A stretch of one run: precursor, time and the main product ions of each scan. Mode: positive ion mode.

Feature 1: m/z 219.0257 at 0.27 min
ProductMz;I
219.027;100.00
90.975;31.88
150.011;25.71
201.121;15.17
150.931;13.62
177.054;8.98
173.040;8.67
203.039;8.67
80.947;8.36
130.075;8.36
132.002;7.43
177.027;7.12
157.100;6.81
126.055;6.50
82.942;6.19
84.081;6.19
192.017;6.19
212.947;6.19
150.978;5.26
179.066;5.26
147.108;4.03
149.991;3.41

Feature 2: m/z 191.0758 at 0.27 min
ProductMz;I
191.078;100.00
174.044;13.89
173.033;12.81
130.087;9.81
134.052;9.27
147.106;8.99
149.058;8.99
160.021;8.99
151.031;8.72
128.067;8.45
174.077;8.17
134.020;7.63
155.107;7.09
86.086;6.81
174.010;6.81
95.057;6.54
122.920;6.27
149.006;5.99
116.959;4.90
127.087;4.90

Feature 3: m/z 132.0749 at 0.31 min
ProductMz;I
132.075;100.00
86.093;82.81
90.053;5.75
87.096;5.19
87.024;4.35
116.068;3.97
85.047;2.01
85.025;1.87
114.072;1.82
88.028;1.68

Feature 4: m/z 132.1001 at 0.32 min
ProductMz;I
132.100;100.00
86.093;93.31
87.096;4.45

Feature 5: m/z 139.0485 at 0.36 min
ProductMz;I
139.049;100.00
121.037;21.06
98.974;9.68
121.061;6.11
93.041;5.73
84.077;4.98
116.983;4.51
122.038;4.32
96.067;3.57
94.045;3.01
95.054;2.63
113.960;2.63
81.043;2.54
130.064;2.07
134.992;1.88
92.092;1.13

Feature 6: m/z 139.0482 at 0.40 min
ProductMz;I
139.046;100.00
98.976;22.56
121.036;22.01
95.057;16.85
116.986;14.40
137.002;11.68
134.995;9.51
78.983;8.15
121.063;8.15
134.978;8.15
93.053;7.88
95.966;6.79
123.055;6.79
84.958;6.25
129.101;4.35
79.018;4.08
120.042;3.53

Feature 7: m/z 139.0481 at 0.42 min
ProductMz;I
139.049;100.00
98.972;39.06
121.037;18.74
116.985;15.58
134.996;13.55
128.021;6.77
121.011;5.19
121.058;5.19
95.971;4.51
98.056;4.51

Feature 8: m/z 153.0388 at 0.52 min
ProductMz;I
153.039;100.00
136.012;13.87
148.970;9.90
130.014;8.91
128.013;8.25
151.110;8.25
110.033;7.92
112.002;7.59
134.981;6.93
110.013;5.28

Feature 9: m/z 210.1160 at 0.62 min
ProductMz;I
132.097;100.00
86.094;39.62
133.102;32.23
158.974;25.20
191.912;12.60
174.109;11.85
181.026;11.85
81.029;11.48
124.026;10.37
84.077;10.00
116.985;9.63
193.049;8.89
140.964;8.52
168.992;8.52
129.002;8.15
151.102;8.15
84.954;7.78
150.008;7.78
164.031;7.78
137.058;7.41
164.070;7.41
194.050;7.41

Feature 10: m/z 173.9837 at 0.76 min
ProductMz;I
173.983;100.00
155.973;98.49
132.955;29.69
115.036;16.92
133.975;12.78
155.074;12.78
133.922;12.03
128.988;11.28
150.959;11.28
147.103;9.77
156.970;9.77
167.956;9.77
129.992;9.02
96.088;8.27
137.022;8.27
155.132;8.27
132.004;7.89
116.970;7.52
149.959;7.52
137.058;7.14
91.051;6.77
157.100;6.77

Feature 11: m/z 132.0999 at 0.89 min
ProductMz;I
132.100;100.00
86.093;33.59
84.955;19.85
109.005;15.27
123.966;8.40
113.962;8.01
110.996;5.73

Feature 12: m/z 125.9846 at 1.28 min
ProductMz;I
84.957;100.00
102.968;15.31
125.985;14.67
112.964;5.45
113.999;5.45
102.078;5.24

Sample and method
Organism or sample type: Mus musculus
Acquired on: maXis
Preparation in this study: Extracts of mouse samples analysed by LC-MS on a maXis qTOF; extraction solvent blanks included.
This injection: model: MUP-uPA; genotype: Iga knockout
Study: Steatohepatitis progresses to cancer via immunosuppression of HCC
